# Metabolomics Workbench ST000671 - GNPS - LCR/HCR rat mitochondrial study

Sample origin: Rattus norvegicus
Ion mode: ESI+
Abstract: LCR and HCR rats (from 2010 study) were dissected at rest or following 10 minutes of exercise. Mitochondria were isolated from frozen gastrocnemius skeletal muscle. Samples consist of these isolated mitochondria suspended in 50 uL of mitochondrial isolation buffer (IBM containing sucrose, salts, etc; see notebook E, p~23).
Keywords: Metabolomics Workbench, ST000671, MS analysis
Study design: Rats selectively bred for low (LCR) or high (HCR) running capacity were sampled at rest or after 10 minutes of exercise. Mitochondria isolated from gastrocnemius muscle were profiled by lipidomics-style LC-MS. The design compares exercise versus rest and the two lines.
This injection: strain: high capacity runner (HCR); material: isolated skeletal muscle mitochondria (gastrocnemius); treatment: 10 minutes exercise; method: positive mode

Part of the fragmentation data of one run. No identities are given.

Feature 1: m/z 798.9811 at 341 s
50-100%: m/z 184.074 391.286
15-50%: m/z 781.501
0-15%: m/z 387.290

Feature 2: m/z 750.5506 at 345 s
50-100%: m/z 578.522
15-50%: m/z 577.519 750.544

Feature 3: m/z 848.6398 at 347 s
50-100%: m/z 184.073 577.521 653.538 831.545
15-50%: m/z 649.498 652.530 663.525
0-15%: m/z 100.116 831.501 831.607

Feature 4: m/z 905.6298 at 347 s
50-100%: m/z 628.537
15-50%: m/z 627.534
0-15%: m/z 341.305 888.567

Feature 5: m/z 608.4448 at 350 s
50-100%: m/z 608.443
0-15%: m/z 57.075 147.061 277.215

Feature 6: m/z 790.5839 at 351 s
50-100%: m/z 649.509
15-50%: m/z 648.507
0-15%: m/z 647.502

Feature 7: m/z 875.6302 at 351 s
50-100%: m/z 647.505 788.523
15-50%: m/z 875.626
0-15%: m/z 651.539 652.525

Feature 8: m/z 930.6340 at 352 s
50-100%: m/z 653.550
0-15%: m/z 913.580

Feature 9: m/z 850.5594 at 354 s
50-100%: m/z 651.534 850.562
15-50%: m/z 665.549

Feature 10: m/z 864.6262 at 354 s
50-100%: m/z 806.569
15-50%: m/z 864.621
0-15%: m/z 184.073

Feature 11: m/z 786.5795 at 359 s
50-100%: m/z 786.581
15-50%: m/z 645.488
0-15%: m/z 164.010 184.072 185.077 186.077 603.538 623.509 743.459 743.486

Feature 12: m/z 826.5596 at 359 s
50-100%: m/z 826.555
15-50%: m/z 627.534 768.555
0-15%: m/z 184.070 341.302 599.511 641.537 651.527 685.530 791.525

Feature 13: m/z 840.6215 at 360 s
50-100%: m/z 782.570
15-50%: m/z 655.557
0-15%: m/z 184.073 653.549 654.556

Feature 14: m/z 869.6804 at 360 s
50-100%: m/z 782.570
15-50%: m/z 652.543
0-15%: m/z 184.074 653.543 852.562

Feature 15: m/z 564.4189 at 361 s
50-100%: m/z 564.419
0-15%: m/z 277.214

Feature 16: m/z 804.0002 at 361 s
50-100%: m/z 184.071 413.268 603.547 621.487 783.560 786.597 804.007
15-50%: m/z 413.247 621.503 783.573

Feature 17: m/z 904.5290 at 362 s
50-100%: m/z 904.538
15-50%: m/z 844.523
0-15%: m/z 478.317 478.347 623.503 627.528 627.552 648.284 785.455 887.560

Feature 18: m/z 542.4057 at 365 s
50-100%: m/z 542.399
0-15%: m/z 133.086 147.079

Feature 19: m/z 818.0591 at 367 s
50-100%: m/z 806.565 807.568
15-50%: m/z 184.072 645.479 818.058
0-15%: m/z 550.321 629.531 769.477 770.464 808.580

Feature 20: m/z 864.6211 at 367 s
50-100%: m/z 806.566
15-50%: m/z 864.621
0-15%: m/z 184.072

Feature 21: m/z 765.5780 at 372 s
50-100%: m/z 624.507
0-15%: m/z 580.539 623.503

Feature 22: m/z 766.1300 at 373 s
50-100%: m/z 624.507 625.510
0-15%: m/z 580.536 581.542 623.501

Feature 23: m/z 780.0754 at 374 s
50-100%: m/z 184.073 758.568 759.572
15-50%: m/z 597.486 721.464 721.487 760.573
0-15%: m/z 86.095 575.496 624.494

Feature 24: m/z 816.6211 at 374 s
50-100%: m/z 758.570
15-50%: m/z 184.072
0-15%: m/z 675.536

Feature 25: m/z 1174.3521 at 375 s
50-100%: m/z 758.567 782.570 808.578 1174.352
15-50%: m/z 184.073 780.556 781.559 782.542 783.570 831.591

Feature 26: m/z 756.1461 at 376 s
50-100%: m/z 184.076 579.538

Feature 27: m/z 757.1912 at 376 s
50-100%: m/z 184.072
0-15%: m/z 502.329

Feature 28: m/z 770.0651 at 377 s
50-100%: m/z 580.539
0-15%: m/z 579.533 581.543 752.554 758.569 759.572

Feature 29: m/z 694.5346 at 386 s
50-100%: m/z 579.534
15-50%: m/z 694.537

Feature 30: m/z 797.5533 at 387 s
50-100%: m/z 184.073
0-15%: m/z 185.076

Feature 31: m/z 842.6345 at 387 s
50-100%: m/z 784.581
0-15%: m/z 184.073 657.583 659.505 783.495 842.627

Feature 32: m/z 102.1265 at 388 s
50-100%: m/z 102.128
15-50%: m/z 60.047 60.083
0-15%: m/z 58.066

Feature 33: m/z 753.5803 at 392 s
50-100%: m/z 753.589
15-50%: m/z 694.517
0-15%: m/z 309.272 310.278 366.262 388.277 389.293 570.517 736.494 736.528

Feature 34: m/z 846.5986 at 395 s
50-100%: m/z 786.474
0-15%: m/z 184.072 367.192

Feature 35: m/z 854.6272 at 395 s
50-100%: m/z 796.587
15-50%: m/z 854.638
0-15%: m/z 184.072 626.520 766.575 767.563

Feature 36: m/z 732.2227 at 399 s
50-100%: m/z 184.073
0-15%: m/z 86.098 185.078 590.513

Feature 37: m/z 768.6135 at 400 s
50-100%: m/z 184.073 627.533
15-50%: m/z 760.584

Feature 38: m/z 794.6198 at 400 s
50-100%: m/z 184.073 653.541
15-50%: m/z 652.537
0-15%: m/z 185.076 186.077 651.529

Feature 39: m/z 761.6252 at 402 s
50-100%: m/z 184.073
15-50%: m/z 185.075
0-15%: m/z 125.000 759.159

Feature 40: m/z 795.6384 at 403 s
50-100%: m/z 184.072 654.543
15-50%: m/z 652.535 653.541
0-15%: m/z 185.075

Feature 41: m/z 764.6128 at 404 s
50-100%: m/z 579.533
15-50%: m/z 184.072 379.282 385.274 386.276 387.280 623.513
0-15%: m/z 185.076 186.078 378.277

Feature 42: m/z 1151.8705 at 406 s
50-100%: m/z 760.583 761.583 782.574 783.571
15-50%: m/z 184.071
0-15%: m/z 504.352 723.492 762.592 792.550

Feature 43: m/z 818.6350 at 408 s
50-100%: m/z 760.584
15-50%: m/z 184.073 677.550

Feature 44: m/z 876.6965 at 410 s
50-100%: m/z 652.539 876.689
15-50%: m/z 651.531
0-15%: m/z 775.542

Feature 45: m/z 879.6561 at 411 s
50-100%: m/z 651.535 792.553
15-50%: m/z 879.657

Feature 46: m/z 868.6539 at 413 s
50-100%: m/z 810.600
0-15%: m/z 184.073 868.656

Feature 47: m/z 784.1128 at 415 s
50-100%: m/z 184.073
0-15%: m/z 185.072 600.488 628.533

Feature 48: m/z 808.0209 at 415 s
50-100%: m/z 184.074
15-50%: m/z 652.536 787.605
0-15%: m/z 125.002 185.078 651.539 666.563 786.583 786.622

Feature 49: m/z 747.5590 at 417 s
50-100%: m/z 606.545 747.564
15-50%: m/z 604.538 605.541

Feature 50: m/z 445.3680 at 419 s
50-100%: m/z 316.195 445.371
15-50%: m/z 165.087 315.172 428.301
0-15%: m/z 111.082 193.090 217.119 315.192 417.377

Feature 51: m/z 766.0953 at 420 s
50-100%: m/z 387.290 388.293
15-50%: m/z 378.276 379.285 580.538 624.547 625.549
0-15%: m/z 511.311 624.512 625.519

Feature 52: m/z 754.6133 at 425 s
50-100%: m/z 365.264 389.303 390.311 391.313 613.547
15-50%: m/z 364.270 366.270 613.516 736.555
0-15%: m/z 737.495

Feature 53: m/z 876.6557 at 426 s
50-100%: m/z 777.561 816.513 818.607
15-50%: m/z 776.559
0-15%: m/z 184.073 385.274 386.279 392.294 652.524 814.515

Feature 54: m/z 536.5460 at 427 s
50-100%: m/z 264.267 265.271
15-50%: m/z 266.275 518.514
0-15%: m/z 253.270 254.274 283.287 284.283 506.532 518.539

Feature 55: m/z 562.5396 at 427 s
50-100%: m/z 517.465 562.538
15-50%: m/z 195.122
0-15%: m/z 133.087 149.093 201.088 527.441 545.463

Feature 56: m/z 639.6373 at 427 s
50-100%: m/z 639.643
15-50%: m/z 88.112 534.529
0-15%: m/z 264.267 282.281 510.280 534.511 552.536 622.312 622.419

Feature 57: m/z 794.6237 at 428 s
50-100%: m/z 653.551
15-50%: m/z 184.073

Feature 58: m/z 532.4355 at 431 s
50-100%: m/z 515.361 515.409
15-50%: m/z 143.016 277.217 321.246 329.210 403.236
0-15%: m/z 133.085 233.193 532.441

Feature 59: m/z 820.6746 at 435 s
50-100%: m/z 184.073 762.601
0-15%: m/z 580.537 679.566 721.556

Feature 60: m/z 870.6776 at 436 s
50-100%: m/z 785.588 812.610
15-50%: m/z 309.281 812.679 870.684
0-15%: m/z 184.075 307.264 685.630 783.559 787.588

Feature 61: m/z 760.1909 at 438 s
50-100%: m/z 184.073
0-15%: m/z 185.073 618.550

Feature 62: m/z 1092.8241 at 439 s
50-100%: m/z 429.373 1092.827
15-50%: m/z 790.563
0-15%: m/z 790.039 790.073

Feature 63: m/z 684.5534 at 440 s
50-100%: m/z 649.522 684.562
15-50%: m/z 387.286 667.529
0-15%: m/z 295.235 313.249 337.280 339.290 624.315 624.343

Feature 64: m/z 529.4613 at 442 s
50-100%: m/z 529.465
15-50%: m/z 487.451
0-15%: m/z 179.106 219.180 233.195 235.165 388.294

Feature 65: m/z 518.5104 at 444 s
50-100%: m/z 518.513
15-50%: m/z 151.094
0-15%: m/z 89.057 133.083 319.288 333.302

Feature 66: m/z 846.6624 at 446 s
50-100%: m/z 661.614 788.619
0-15%: m/z 184.074 705.577

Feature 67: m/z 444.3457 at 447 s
50-100%: m/z 315.181 427.302
0-15%: m/z 121.067 209.113 321.206 427.404

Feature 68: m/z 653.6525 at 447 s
50-100%: m/z 548.542
15-50%: m/z 88.112 264.265
0-15%: m/z 59.063 530.514 554.541 566.552 636.388 636.409 636.421

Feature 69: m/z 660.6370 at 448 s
50-100%: m/z 313.271 625.516 643.523 660.641
15-50%: m/z 308.294 314.277 337.268 363.285 387.284
0-15%: m/z 315.278

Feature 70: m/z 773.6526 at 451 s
50-100%: m/z 632.569 773.643
15-50%: m/z 184.073
0-15%: m/z 631.572

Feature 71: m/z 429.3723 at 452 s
50-100%: m/z 429.376
0-15%: m/z 101.116 165.092 272.156

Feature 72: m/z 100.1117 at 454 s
50-100%: m/z 55.057 83.087 100.114

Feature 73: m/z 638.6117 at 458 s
50-100%: m/z 603.520
15-50%: m/z 338.277 339.286 340.291 341.297 620.602 621.308 621.533 638.611
0-15%: m/z 337.271

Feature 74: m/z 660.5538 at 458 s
50-100%: m/z 625.520 660.561
15-50%: m/z 313.269 339.296 643.530
0-15%: m/z 269.223 285.236 287.235 361.275 387.291

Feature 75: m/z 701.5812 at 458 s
50-100%: m/z 701.588
0-15%: m/z 59.064 303.215 347.186 384.230 581.534 581.562 603.516 603.530 684.558

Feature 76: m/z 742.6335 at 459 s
50-100%: m/z 742.642
15-50%: m/z 184.074 337.269 406.304 601.507 601.550 699.498
0-15%: m/z 100.117 579.533 627.526

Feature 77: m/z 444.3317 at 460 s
50-100%: m/z 315.176 427.305 444.325
0-15%: m/z 89.063 121.063 165.093 277.219 315.189 321.246 427.385

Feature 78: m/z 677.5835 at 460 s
50-100%: m/z 677.581
15-50%: m/z 59.063 579.531

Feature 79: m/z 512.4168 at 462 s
50-100%: m/z 327.201
15-50%: m/z 89.060 271.154
0-15%: m/z 133.083

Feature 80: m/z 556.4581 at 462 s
50-100%: m/z 89.062 371.227
15-50%: m/z 371.241
0-15%: m/z 315.175 427.317

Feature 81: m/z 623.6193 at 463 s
50-100%: m/z 59.062 606.443
15-50%: m/z 311.297

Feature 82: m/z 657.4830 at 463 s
50-100%: m/z 310.039

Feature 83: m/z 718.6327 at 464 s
50-100%: m/z 718.635
15-50%: m/z 100.113 184.073
0-15%: m/z 185.073 313.281 327.293 392.293 577.528 603.524 603.547

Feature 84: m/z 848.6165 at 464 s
50-100%: m/z 651.536 792.545
0-15%: m/z 651.566 663.610 786.514

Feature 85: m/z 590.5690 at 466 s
50-100%: m/z 590.575
15-50%: m/z 133.085 195.121 310.311
0-15%: m/z 233.191 277.210 310.292 461.234 515.357 588.525

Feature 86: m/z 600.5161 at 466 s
50-100%: m/z 383.314 415.254 439.373
15-50%: m/z 133.085
0-15%: m/z 89.062 355.283

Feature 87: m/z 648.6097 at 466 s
50-100%: m/z 327.294
0-15%: m/z 361.267

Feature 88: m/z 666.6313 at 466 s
50-100%: m/z 649.440
0-15%: m/z 100.113 121.059 133.089 649.461

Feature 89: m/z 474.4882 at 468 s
50-100%: m/z 107.068 414.250 457.461
15-50%: m/z 133.080 275.254 457.308 474.492

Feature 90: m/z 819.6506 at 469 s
50-100%: m/z 429.241 640.627 760.612 802.673 819.650
15-50%: m/z 184.073 627.536 634.590 759.485 763.540

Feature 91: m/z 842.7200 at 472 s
50-100%: m/z 842.714
15-50%: m/z 766.661 782.509 784.611
0-15%: m/z 184.070 604.610 629.533 783.525 807.606

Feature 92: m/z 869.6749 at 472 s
50-100%: m/z 869.675
0-15%: m/z 59.063 184.075 185.070 782.556 784.545 784.576 809.647 809.679 811.590

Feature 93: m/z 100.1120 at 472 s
50-100%: m/z 55.057 83.087 100.115

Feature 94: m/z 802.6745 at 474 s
50-100%: m/z 640.623
15-50%: m/z 184.071 219.180 220.173 622.592 622.626 715.465 749.465
0-15%: m/z 661.607 743.500

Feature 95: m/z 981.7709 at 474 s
50-100%: m/z 413.269 591.501
15-50%: m/z 413.289 921.588
0-15%: m/z 163.116 219.174 219.184 301.135

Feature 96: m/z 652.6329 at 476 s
50-100%: m/z 634.613
15-50%: m/z 59.069

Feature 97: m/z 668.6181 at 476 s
50-100%: m/z 385.274
15-50%: m/z 668.612
0-15%: m/z 266.277 651.539

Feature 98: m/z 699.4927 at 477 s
50-100%: m/z 699.497
15-50%: m/z 579.542 617.509
0-15%: m/z 579.521 601.512 617.536

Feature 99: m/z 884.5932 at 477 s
50-100%: m/z 884.597
0-15%: m/z 133.081 277.214 321.238 627.515 867.560

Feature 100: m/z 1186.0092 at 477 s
50-100%: m/z 617.507 1186.014
15-50%: m/z 591.500
0-15%: m/z 836.646 1127.795
